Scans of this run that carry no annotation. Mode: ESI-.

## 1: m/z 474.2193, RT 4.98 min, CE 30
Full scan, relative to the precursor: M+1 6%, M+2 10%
- 61.988 : 29
- 166.006 : 37
- 386.170 : 100
- 412.011 : 59
- 430.184 : 23

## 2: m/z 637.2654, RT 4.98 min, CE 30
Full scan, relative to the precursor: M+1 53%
- 593.236 : 100
- 593.263 : 21

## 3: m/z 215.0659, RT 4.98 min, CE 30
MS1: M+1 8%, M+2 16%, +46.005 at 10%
- 59.013 : 100

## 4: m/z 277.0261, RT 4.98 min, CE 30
- 156.981 : 66
- 258.920 : 100
- 258.983 : 46

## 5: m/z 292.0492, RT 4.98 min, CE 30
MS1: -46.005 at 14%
- 70.031 : 82
- 104.999 : 100

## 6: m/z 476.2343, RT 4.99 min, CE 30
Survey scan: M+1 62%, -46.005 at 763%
- 61.989 : 100

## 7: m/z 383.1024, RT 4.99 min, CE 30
- 61.988 : 19
- 88.038 : 44
- 113.020 : 100
- 126.026 : 53
- 197.086 : 99

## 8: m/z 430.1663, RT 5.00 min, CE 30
- 61.988 : 100
- 74.027 : 3
- 127.057 : 5
- 144.082 : 2
- 145.060 : 2
- 214.156 : 22
- 329.174 : 7
- 386.185 : 12
- 386.199 : 8
- 386.215 : 16

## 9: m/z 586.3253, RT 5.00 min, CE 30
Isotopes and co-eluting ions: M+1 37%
- 471.249 : 18
- 542.304 : 87
- 556.319 : 78
- 568.307 : 20
- 586.327 : 100

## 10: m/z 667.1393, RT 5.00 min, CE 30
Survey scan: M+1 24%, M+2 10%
- 667.139 : 100
- 667.425 : 1

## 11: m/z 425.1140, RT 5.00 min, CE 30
- 61.988 : 100
- 298.901 : 98

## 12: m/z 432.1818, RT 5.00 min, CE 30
- 128.041 : 21
- 143.046 : 89
- 179.045 : 100

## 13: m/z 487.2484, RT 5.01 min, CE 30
- 225.131 : 5
- 243.143 : 18
- 443.226 : 100
- 487.245 : 4

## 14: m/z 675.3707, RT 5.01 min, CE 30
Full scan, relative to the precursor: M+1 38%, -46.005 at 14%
- 61.988 : 42
- 612.376 : 100
- 675.372 : 27

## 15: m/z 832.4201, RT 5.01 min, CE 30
- 832.382 : 36
- 832.430 : 100

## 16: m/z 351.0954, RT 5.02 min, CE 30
- 59.014 : 8
- 106.069 : 10
- 136.994 : 9
- 154.019 : 7
- 154.045 : 2
- 248.968 : 13
- 308.097 : 100

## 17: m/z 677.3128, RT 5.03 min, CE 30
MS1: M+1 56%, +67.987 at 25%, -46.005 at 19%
- 61.988 : 13
- 63.993 : 7
- 265.150 : 3
- 568.248 : 33
- 580.238 : 7
- 585.265 : 7
- 589.794 : 10
- 598.256 : 26
- 614.387 : 41
- 615.283 : 23
- 615.299 : 8
- 629.305 : 3
- 633.291 : 5
- 642.280 : 18
- 659.075 : 3
- 659.313 : 100
- 677.310 : 41

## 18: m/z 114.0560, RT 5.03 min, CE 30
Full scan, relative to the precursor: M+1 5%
- 42.000 : 30
- 114.056 : 100

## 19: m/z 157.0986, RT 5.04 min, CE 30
- 59.013 : 100
- 61.020 : 10
- 116.952 : 14

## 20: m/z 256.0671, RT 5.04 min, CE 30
- 61.990 : 100

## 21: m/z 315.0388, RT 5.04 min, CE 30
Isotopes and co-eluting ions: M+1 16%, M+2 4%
- 80.966 : 82
- 188.940 : 25
- 214.979 : 100
- 255.230 : 44

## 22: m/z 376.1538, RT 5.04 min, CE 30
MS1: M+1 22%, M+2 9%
- 59.013 : 100
- 61.988 : 23

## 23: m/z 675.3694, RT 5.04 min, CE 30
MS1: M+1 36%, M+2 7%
- 61.989 : 100
- 427.258 : 2
- 612.372 : 87
- 612.409 : 8
- 675.360 : 24

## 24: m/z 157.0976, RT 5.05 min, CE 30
- 59.014 : 100

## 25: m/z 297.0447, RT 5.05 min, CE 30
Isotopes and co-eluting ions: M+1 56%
- 59.012 : 100

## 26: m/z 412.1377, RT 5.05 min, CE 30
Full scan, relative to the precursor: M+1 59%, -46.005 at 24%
- 152.994 : 100
- 325.111 : 32

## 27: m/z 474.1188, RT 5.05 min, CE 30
- 61.990 : 24
- 86.022 : 14
- 105.988 : 32
- 166.018 : 100
- 212.062 : 45
- 430.225 : 97

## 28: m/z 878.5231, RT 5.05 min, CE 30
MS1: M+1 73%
- 265.146 : 100
- 878.522 : 55

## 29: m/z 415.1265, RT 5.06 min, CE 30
- 59.014 : 20
- 61.986 : 6
- 113.018 : 8
- 131.047 : 16
- 139.036 : 30
- 157.096 : 9
- 174.990 : 10
- 187.108 : 20
- 197.085 : 100
- 223.071 : 16
- 228.048 : 5
- 241.078 : 97

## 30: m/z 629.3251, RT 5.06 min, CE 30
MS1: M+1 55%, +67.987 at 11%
- 114.054 : 19
- 265.144 : 48
- 585.311 : 56
- 585.387 : 42
- 599.334 : 100

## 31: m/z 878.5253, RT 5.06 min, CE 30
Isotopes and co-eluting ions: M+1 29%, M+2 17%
- 265.147 : 100
- 265.184 : 5
- 878.525 : 22

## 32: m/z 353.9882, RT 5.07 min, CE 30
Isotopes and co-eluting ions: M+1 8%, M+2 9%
- 64.955 : 2
- 70.029 : 9
- 111.021 : 46
- 114.027 : 3
- 139.016 : 100
- 148.005 : 20

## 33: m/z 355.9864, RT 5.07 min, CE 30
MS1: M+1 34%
- 139.013 : 100

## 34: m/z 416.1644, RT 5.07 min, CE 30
- 151.084 : 12
- 200.137 : 100
- 372.181 : 55

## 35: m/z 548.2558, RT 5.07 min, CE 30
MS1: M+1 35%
- 416.182 : 30
- 504.238 : 100
- 548.254 : 70

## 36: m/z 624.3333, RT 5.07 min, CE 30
- 249.058 : 100

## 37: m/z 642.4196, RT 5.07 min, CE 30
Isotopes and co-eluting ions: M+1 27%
- 598.365 : 8
- 598.389 : 41
- 598.418 : 37
- 642.415 : 100

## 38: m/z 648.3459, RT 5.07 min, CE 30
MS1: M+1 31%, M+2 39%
- 427.264 : 13
- 427.300 : 4
- 442.309 : 14
- 612.377 : 100
- 648.338 : 8

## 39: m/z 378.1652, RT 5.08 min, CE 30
- 61.991 : 17
- 100.002 : 2
- 116.069 : 3
- 151.090 : 6
- 152.073 : 12
- 154.075 : 12
- 158.962 : 15
- 164.072 : 6
- 200.078 : 10
- 240.960 : 19
- 242.189 : 15
- 263.131 : 6
- 299.144 : 17
- 315.169 : 21
- 343.130 : 100

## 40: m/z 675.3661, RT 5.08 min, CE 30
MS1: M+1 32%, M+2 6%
- 61.988 : 53
- 427.264 : 3
- 499.322 : 1
- 612.371 : 100
- 675.368 : 39

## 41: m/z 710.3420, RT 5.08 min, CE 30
- 59.014 : 3
- 95.977 : 8
- 612.367 : 34
- 650.311 : 100

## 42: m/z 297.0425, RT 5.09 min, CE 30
- 43.000 : 6
- 59.022 : 36
- 61.988 : 37
- 94.983 : 55
- 116.930 : 100
- 120.978 : 10
- 122.969 : 31

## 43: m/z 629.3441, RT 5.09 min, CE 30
- 411.223 : 1
- 585.307 : 1
- 585.328 : 1
- 585.347 : 2
- 599.319 : 4
- 611.323 : 2
- 627.326 : 1
- 629.338 : 100

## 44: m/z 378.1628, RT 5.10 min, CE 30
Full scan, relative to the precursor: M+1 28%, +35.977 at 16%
- 41.998 : 9
- 61.991 : 8
- 98.025 : 25
- 152.067 : 45
- 164.067 : 37
- 225.257 : 67
- 226.177 : 30
- 227.056 : 15
- 245.132 : 23
- 255.152 : 24
- 262.894 : 40
- 263.142 : 24
- 299.136 : 59
- 343.134 : 100

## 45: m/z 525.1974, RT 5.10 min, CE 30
- 128.035 : 93
- 185.060 : 100
- 295.106 : 19
- 424.141 : 35
- 424.157 : 34
- 463.203 : 88
- 507.214 : 38

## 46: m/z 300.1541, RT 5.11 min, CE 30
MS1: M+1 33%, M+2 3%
- 41.999 : 11
- 61.992 : 32
- 85.016 : 36
- 94.028 : 100
- 157.096 : 16
- 169.131 : 11
- 223.102 : 37
- 241.294 : 19
- 241.924 : 13
- 243.053 : 6
- 243.297 : 51
- 244.137 : 52
- 245.167 : 19
- 273.140 : 51

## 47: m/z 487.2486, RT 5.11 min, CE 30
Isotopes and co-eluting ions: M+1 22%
- 144.079 : 6
- 201.104 : 6
- 215.112 : 11
- 215.122 : 2
- 216.101 : 8
- 258.141 : 4
- 272.132 : 2
- 329.182 : 9
- 372.215 : 5
- 443.215 : 46
- 443.250 : 3
- 457.240 : 100
- 469.213 : 3
- 469.242 : 6
- 487.245 : 72

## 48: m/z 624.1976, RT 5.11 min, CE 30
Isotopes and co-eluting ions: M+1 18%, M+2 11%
- 120.016 : 4
- 124.038 : 2
- 128.036 : 11
- 153.065 : 2
- 171.074 : 11
- 231.045 : 6
- 248.272 : 2
- 249.054 : 100
- 265.149 : 3
- 328.065 : 4
- 495.161 : 9
- 561.175 : 2
- 624.204 : 40

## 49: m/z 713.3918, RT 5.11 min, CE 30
- 695.331 : 100
- 713.383 : 38

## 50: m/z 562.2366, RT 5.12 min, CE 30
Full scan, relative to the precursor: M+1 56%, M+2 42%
- 61.989 : 100
- 114.053 : 22
- 543.964 : 71

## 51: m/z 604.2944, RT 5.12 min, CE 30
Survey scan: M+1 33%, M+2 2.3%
- 541.362 : 9
- 604.302 : 100

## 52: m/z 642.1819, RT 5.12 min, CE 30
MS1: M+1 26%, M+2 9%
- 640.135 : 2
- 642.182 : 100

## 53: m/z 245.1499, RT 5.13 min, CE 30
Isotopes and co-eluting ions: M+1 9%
- 185.154 : 100

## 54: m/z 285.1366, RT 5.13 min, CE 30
- 285.039 : 100

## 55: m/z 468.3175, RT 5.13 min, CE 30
- 61.989 : 100
- 145.097 : 5
- 242.145 : 14
- 468.321 : 57

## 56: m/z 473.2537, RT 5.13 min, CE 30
- 128.042 : 100

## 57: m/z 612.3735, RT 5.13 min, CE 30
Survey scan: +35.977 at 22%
- 427.263 : 100
- 428.273 : 50
- 428.301 : 13
- 442.303 : 64

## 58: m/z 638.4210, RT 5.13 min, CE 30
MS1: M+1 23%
- 638.426 : 100

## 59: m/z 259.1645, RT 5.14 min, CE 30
- 96.959 : 100
- 117.005 : 21
- 174.936 : 17

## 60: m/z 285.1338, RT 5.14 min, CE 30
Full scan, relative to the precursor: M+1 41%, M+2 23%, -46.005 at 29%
- 130.025 : 100

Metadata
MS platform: ABI Sciex 6600 TripleTOF
Run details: method: HILIC, negative mode; run type: pooled QC; material: Holobiont; sample source: holobiont; chromatography: HILIC; ACQUITY UPLC BEH Amide (100 x 2.1mm,1.7um)
Data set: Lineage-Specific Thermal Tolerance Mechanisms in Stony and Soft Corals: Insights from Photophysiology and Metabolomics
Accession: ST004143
